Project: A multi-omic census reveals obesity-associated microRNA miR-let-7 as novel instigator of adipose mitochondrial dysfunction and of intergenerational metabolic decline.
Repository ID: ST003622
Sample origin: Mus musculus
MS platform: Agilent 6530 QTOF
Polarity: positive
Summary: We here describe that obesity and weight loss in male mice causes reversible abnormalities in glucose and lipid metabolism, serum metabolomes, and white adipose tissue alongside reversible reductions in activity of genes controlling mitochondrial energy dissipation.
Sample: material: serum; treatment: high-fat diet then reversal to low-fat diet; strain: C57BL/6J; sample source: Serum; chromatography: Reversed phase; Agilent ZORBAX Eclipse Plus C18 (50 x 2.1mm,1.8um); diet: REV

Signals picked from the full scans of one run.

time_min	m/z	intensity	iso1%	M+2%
4.39	770.516	1.5e3	-	-
4.39	278.145	1.3e3	-	-
4.39	292.992	1.3e3	-	-
4.39	363.162	7.1e2	-	-
4.39	159.002	7.1e2	-	-
4.39	134.061	2.7e3	-	-
4.39	308.964	1.8e3	-	-
4.39	257.102	1.8e3	-	-
4.39	349.990	1.5e3	-	-
4.39	60.045	1.4e3	-	-
4.39	156.044	1.0e3	-	-
4.39	77.040	8.9e2	-	-
4.39	476.271	8.3e2	-	-
4.39	339.167	8.1e2	-	-
4.40	257.980	1.9e3	-	-
4.40	238.108	1.2e3	-	-
4.40	161.136	1.2e3	-	-
4.40	303.105	1.1e3	-	-
4.40	223.992	1.0e3	-	-
4.40	100.156	8.3e2	-	-
4.40	306.135	7.7e2	-	-
4.40	114.127	2.9e3	-	-
4.40	732.377	2.8e3	33	-
4.40	380.161	2.2e3	-	-
4.40	737.334	2.1e3	37	-
4.40	105.035	1.8e3	-	-
4.40	377.160	1.2e3	-	-
4.40	715.349	1.1e3	-	-
4.41	358.184	3.6e3	33	-
4.42	479.688	3.3e3	48	-
4.42	535.605	3.3e3	96	-
4.42	572.723	1.8e3	30	-
4.42	958.369	1.6e3	-	-
4.42	334.221	1.1e3	-	-
4.42	226.016	9.1e2	-	-
4.42	183.102	8.3e2	-	-
4.42	536.608	7.4e2	-	-
4.42	429.231	3.2e3	-	-
4.42	175.035	1.7e3	-	-
4.42	813.896	1.6e3	77	-
4.42	553.577	9.5e2	-	-
4.42	955.406	7.7e2	-	-
4.42	432.750	7.4e2	-	-
4.43	467.194	2.4e3	30	-
4.43	267.047	1.5e3	-	-
4.43	277.101	1.0e3	-	-
4.43	131.929	8.8e2	-	-
4.43	154.968	8.0e2	-	-
4.43	242.061	7.9e2	-	-
4.43	109.076	7.3e2	-	-
4.43	626.298	7.3e2	-	-
4.43	213.111	1.1e3	-	-
4.43	512.580	1.1e3	-	-
4.43	280.152	7.8e2	-	-
4.43	320.178	7.6e2	-	-
4.43	172.960	6.9e2	-	-
4.44	297.189	1.4e3	-	-
4.44	305.149	7.2e2	-	-
4.44	167.032	2.7e3	-	-
4.44	670.386	1.2e3	-	-
4.44	309.130	1.1e3	-	-
4.44	465.192	8.0e2	-	-
4.45	389.213	2.2e3	-	-
4.45	459.280	2.1e3	-	-
4.45	380.192	2.1e3	38	-
4.45	421.205	1.9e3	21	-
4.45	158.962	1.7e3	-	-
4.45	497.233	1.5e3	-	-
4.45	223.988	8.7e2	-	-
4.45	302.192	7.2e2	-	-
4.45	106.086	1.9e3	-	-
4.45	430.231	1.7e3	42	-
4.45	178.121	1.2e3	-	-
4.45	195.994	9.2e2	-	-
4.45	268.120	9.1e2	-	-
4.45	332.206	7.7e2	-	-
4.46	497.139	3.1e3	26	-
4.46	59.053	1.3e3	-	-
4.46	519.116	1.2e3	-	-
4.46	516.301	7.0e2	-	-
4.47	210.170	3.8e3	-	-
4.47	117.091	3.2e3	-	-
4.47	231.100	1.9e3	-	-
4.47	435.182	1.8e3	-	-
4.47	259.117	1.5e3	-	-
4.47	115.077	1.1e3	-	-
4.47	263.080	8.9e2	-	-
4.47	275.105	2.3e3	-	-
4.48	405.173	3.4e3	-	-
4.48	298.127	2.9e3	-	-
4.48	419.316	7.0e2	-	-
4.48	188.072	8.5e2	-	-
4.48	169.085	6.9e2	-	-
4.49	883.286	3.2e3	123	-
4.49	883.116	2.8e3	131	-
4.49	517.223	1.7e3	-	-
4.49	757.522	1.6e3	-	-
4.49	473.258	1.5e3	-	-
4.49	757.096	1.5e3	-	-
4.49	98.983	8.6e2	-	-
4.49	388.704	8.3e2	-	-
4.49	125.986	3.1e3	-	-
4.49	413.196	2.7e3	38	-
4.49	328.196	2.1e3	-	-
4.49	333.156	1.5e3	-	-
4.49	223.992	8.5e2	-	-
4.50	180.066	3.8e3	-	-
4.50	140.068	2.8e3	-	-
4.50	105.034	1.5e3	-	-
4.50	599.334	7.9e2	-	-
4.50	359.136	7.4e2	-	-
4.50	183.098	6.8e2	-	-
4.50	303.148	1.7e3	-	-
4.50	503.308	1.2e3	-	-
4.50	1044.432	1.2e3	55	-
4.50	171.098	1.1e3	-	-
4.50	178.124	8.6e2	-	-
4.50	522.715	8.5e2	-	-
4.51	235.056	9.0e2	-	-
4.51	460.275	3.8e3	20	-
4.51	273.130	2.3e3	-	-
4.51	216.129	2.0e3	-	-
4.51	136.051	1.8e3	-	-
4.51	145.044	1.1e3	-	-
4.51	922.426	8.4e2	-	-
4.51	90.008	8.2e2	-	-
4.52	121.140	3.6e3	-	-
4.52	358.241	2.7e3	-	-
4.52	97.969	1.4e3	-	-
4.52	514.230	1.3e3	-	-
4.52	932.310	9.9e2	-	-
4.52	476.812	8.3e2	-	-
4.53	584.769	9.3e2	-	-
4.53	209.115	8.7e2	-	-
4.53	140.963	6.9e2	-	-
4.53	432.734	3.1e3	47	-
4.53	435.207	2.0e3	-	-
4.53	474.255	1.5e3	-	-
4.53	110.010	9.2e2	-	-
4.53	374.225	7.4e2	-	-
4.53	504.268	6.9e2	-	-
4.54	346.184	1.6e3	-	-
4.54	435.214	1.5e3	-	-
4.54	282.103	1.2e3	-	-
4.54	931.972	8.5e2	-	-
4.54	223.988	8.3e2	-	-
4.54	539.268	3.7e3	-	-
4.54	169.122	1.2e3	-	-
4.54	412.211	1.1e3	-	-
4.54	232.094	9.1e2	-	-
4.54	798.821	9.0e2	-	-
4.54	267.118	8.6e2	-	-
4.54	103.956	8.3e2	-	-
4.55	444.242	3.9e3	29	-
4.55	584.274	2.9e3	50	-
4.55	775.383	2.8e3	49	-
4.55	449.201	1.7e3	-	-
4.55	470.802	1.4e3	-	-
4.55	1044.460	8.6e2	-	-
4.55	569.314	3.5e3	31	-
4.55	976.994	2.5e3	-	-
4.55	982.492	9.5e2	192	-
4.55	990.722	9.2e2	64	-
4.55	782.203	8.8e2	-	-
4.55	547.329	8.5e2	-	-
4.56	216.138	2.7e3	-	-
4.56	982.731	2.2e3	89	-
4.56	101.078	1.5e3	-	-
4.56	781.528	9.3e2	89	-
4.56	457.228	8.9e2	-	-
4.56	988.231	7.3e2	-	-
4.56	944.988	7.2e2	-	-
4.56	454.748	1.3e3	-	-
4.56	136.048	1.1e3	-	-
4.56	937.836	9.9e2	-	-
4.56	642.456	9.8e2	-	-
4.56	224.038	8.4e2	-	-
4.56	781.702	8.3e2	100	-
4.57	754.196	3.1e3	-	-
4.57	904.832	3.0e3	-	-
4.57	780.890	2.0e3	134	-
4.57	647.164	1.3e3	-	-
4.57	176.037	1.1e3	-	-
4.57	694.147	7.6e2	-	-
4.58	924.014	1.4e3	-	-
4.58	646.731	1.3e3	-	-
4.58	763.339	1.0e3	-	-
4.58	374.222	7.7e2	-	-
4.58	188.128	4.0e3	-	-
4.58	170.117	4.0e3	-	-
4.58	372.222	1.4e3	-	-
4.58	136.052	1.2e3	-	-
4.58	344.248	9.2e2	-	-
4.59	830.926	1.7e3	68	-
4.59	231.124	1.2e3	-	-
4.59	298.158	1.1e3	-	-
4.60	578.337	4.1e3	30	-
4.60	583.296	2.0e3	-	-
4.60	175.034	1.1e3	-	-
4.60	518.279	9.5e2	-	-
4.60	347.186	8.4e2	-	-
4.60	267.180	4.1e3	-	-
4.60	613.339	2.3e3	-	-
4.60	242.072	1.5e3	-	-
4.60	402.266	1.1e3	-	-
4.60	179.512	9.2e2	-	-
4.60	226.017	7.0e2	-	-
4.60	329.155	6.8e2	-	-
4.61	116.071	3.3e3	-	-
4.61	204.124	3.2e3	-	-
4.61	358.006	1.2e3	-	-
4.61	305.037	8.6e2	-	-
4.61	225.111	3.7e3	-	-
4.61	488.270	2.8e3	-	-
4.61	301.021	2.1e3	-	-
4.61	316.985	2.1e3	-	-
4.61	165.091	2.0e3	-	-
4.61	579.050	1.2e3	-	-
4.61	345.148	1.1e3	-	-
4.61	327.158	1.0e3	-	-
4.61	77.039	9.2e2	-	-
4.61	171.523	8.0e2	-	-
4.62	692.370	1.7e3	-	-
4.62	302.171	7.7e2	-	-
4.62	167.105	6.9e2	-	-
4.63	326.160	3.0e3	-	-
4.63	733.897	1.8e3	-	-
4.63	714.352	1.5e3	-	-
4.63	183.102	1.1e3	-	-
4.63	269.168	1.0e3	-	-
4.63	195.994	8.3e2	-	-
4.64	174.113	1.8e3	-	-
4.64	128.106	1.0e3	-	-
4.64	622.363	2.0e3	40	-
4.64	116.975	9.3e2	-	-
4.65	652.411	4.3e3	36	-
4.65	627.314	1.4e3	-	-
4.65	123.117	1.2e3	-	-
4.65	657.365	1.2e3	-	-
4.65	453.343	1.2e3	-	-
4.65	843.409	8.7e2	-	-
4.65	290.163	7.4e2	-	-
4.65	295.117	1.9e3	-	-
4.65	316.210	9.7e2	-	-
4.65	145.046	9.6e2	-	-
4.65	172.959	7.8e2	-	-
4.65	100.156	7.1e2	-	-
4.66	627.975	3.6e3	94	-
4.66	952.444	1.5e3	95	-
4.66	449.180	2.4e3	-	-
4.66	81.070	2.0e3	-	-
4.66	282.169	8.4e2	-	-
4.67	207.060	9.6e2	-	-
4.67	304.212	2.7e3	-	-
4.67	632.343	1.6e3	39	-
4.67	151.035	7.6e2	-	-
4.67	361.176	7.3e2	-	-
4.69	1045.541	3.4e3	55	23
4.69	229.041	2.9e3	-	-
4.69	696.436	2.6e3	35	-
4.69	359.717	9.5e2	-	-
4.69	190.031	9.3e2	-	-
4.69	701.392	7.2e2	-	-
4.69	523.274	1.6e3	49	-
4.69	666.390	1.3e3	-	-
4.69	209.081	8.3e2	-	-
4.69	127.111	7.9e2	-	-
4.70	169.084	2.3e3	-	-
4.70	172.955	8.6e2	-	-
4.70	128.107	3.3e3	-	-
4.70	352.165	2.5e3	36	-
4.70	614.347	2.1e3	74	-
4.70	86.097	1.3e3	-	-
4.70	196.094	1.3e3	-	-
4.71	132.102	3.1e3	-	-
4.71	156.101	3.0e3	-	-
4.71	827.400	1.6e3	57	-
4.71	130.158	8.2e2	-	-
4.71	266.136	3.1e3	-	-
4.71	849.375	1.6e3	-	-
4.72	947.565	3.7e3	54	21
4.72	109.099	1.4e3	-	-
4.72	800.849	3.0e3	84	-
4.72	417.130	1.8e3	-	-
4.72	740.465	1.6e3	44	-
4.72	207.061	1.3e3	-	-
4.72	379.249	1.3e3	-	-
4.72	811.846	7.8e2	75	-
4.73	328.117	1.6e3	-	-
4.73	324.993	1.5e3	-	-
4.74	371.133	3.2e3	19	-
4.74	106.085	1.0e3	-	-
4.74	190.030	8.9e2	-	-
4.74	274.181	2.3e3	-	-
4.75	109.102	1.6e3	-	-
4.75	127.111	1.6e3	-	-
4.75	157.086	2.4e3	-	-
4.75	790.405	9.8e2	86	-
4.75	785.716	9.0e2	87	-
4.75	315.142	7.4e2	-	-
4.76	373.103	3.0e3	-	-
4.76	270.042	1.6e3	-	-
4.76	401.260	1.6e3	44	-
4.76	786.396	8.0e2	-	-
4.76	428.247	7.9e2	-	-
4.76	784.488	7.6e2	-	-
4.76	157.170	6.9e2	-	-
4.76	144.982	2.4e3	-	-
4.76	182.190	1.8e3	-	-
4.76	293.105	1.5e3	-	-
4.76	395.085	1.3e3	-	-
4.76	146.980	1.2e3	-	-
4.76	140.070	1.2e3	-	-
4.76	310.164	9.3e2	-	-
4.76	438.188	9.1e2	-	-
4.77	81.938	1.1e3	-	-
4.77	102.128	1.0e3	-	-
4.77	297.156	9.5e2	-	-
4.77	90.008	6.9e2	-	-
4.77	319.133	8.8e2	-	-
4.77	223.993	8.8e2	-	-
4.77	103.955	8.6e2	-	-
4.77	145.047	7.0e2	-	-
4.79	801.433	1.7e3	-	-
4.79	358.270	1.3e3	-	-
4.79	367.033	8.6e2	-	-
4.79	352.060	7.8e2	-	-
4.79	173.026	4.0e3	-	-
4.79	330.203	2.4e3	-	-
4.79	1017.149	1.9e3	35	-
4.79	147.081	1.2e3	-	-
4.79	419.312	9.1e2	-	-
4.80	995.167	4.1e3	42	22
4.80	121.139	4.0e3	-	-
4.80	77.039	3.8e3	-	-
4.80	165.091	3.0e3	-	-
4.80	689.084	2.4e3	38	-
4.80	209.118	2.1e3	-	-
4.80	943.232	1.7e3	-	-
4.80	124.999	1.7e3	-	-
4.80	979.195	1.5e3	-	-
4.80	941.235	1.3e3	-	-
4.80	105.044	1.1e3	-	-
4.80	1011.140	1.0e3	-	-
4.80	351.059	3.7e3	-	-
4.80	417.130	3.6e3	-	-
4.80	349.062	3.0e3	20	-
4.80	395.147	2.9e3	-	-
4.80	614.377	1.8e3	-	-
4.80	147.078	1.7e3	-	-
4.80	1027.102	1.3e3	60	-
4.80	676.663	1.2e3	130	-
4.80	402.015	1.1e3	-	-
4.80	666.108	9.3e2	-	-
4.80	665.101	8.3e2	-	-
4.80	169.026	7.4e2	-	-
4.80	378.029	7.2e2	-	-
4.81	377.058	1.5e3	-	-
4.81	1025.475	1.1e3	85	-
4.81	276.087	7.2e2	-	-
4.81	505.180	7.2e2	-	-
4.81	811.042	7.0e2	-	-
4.82	833.384	3.8e3	49	23
4.82	477.219	1.2e3	-	-
4.82	676.207	1.0e3	-	-
4.83	960.418	3.7e3	95	-
4.83	635.626	2.8e3	65	-
4.83	406.207	2.5e3	67	-
4.83	281.175	2.1e3	-	-
4.83	220.137	2.0e3	-	-
4.83	480.968	1.7e3	-	-
4.83	957.923	7.4e2	-	-
4.83	203.109	7.0e2	-	-
4.83	640.615	4.1e3	95	-
4.83	480.716	1.7e3	77	-
4.83	598.965	1.7e3	97	-
4.83	963.431	1.5e3	100	-
4.83	908.933	1.2e3	124	-
4.83	473.223	1.2e3	-	-
4.83	473.472	9.4e2	-	-
4.83	959.935	8.8e2	-	-
4.84	966.432	1.3e3	65	-
4.85	337.130	2.2e3	-	-
4.85	137.132	1.6e3	-	-
4.85	174.113	2.6e3	-	-
4.85	504.198	9.2e2	-	-
4.86	439.174	1.5e3	-	-
4.86	994.477	2.3e3	64	-
4.86	656.004	2.0e3	61	-
4.86	993.984	1.5e3	105	-
4.86	663.343	1.0e3	-	-
4.86	132.102	8.5e2	-	-
4.86	158.963	7.4e2	-	-
4.87	983.193	3.8e3	-	-
4.87	245.138	2.7e3	-	-
4.87	481.244	1.9e3	42	-
4.87	120.082	1.7e3	-	-
4.87	819.078	1.6e3	90	-
4.87	166.086	1.0e3	-	-
4.87	773.898	9.9e2	-	-
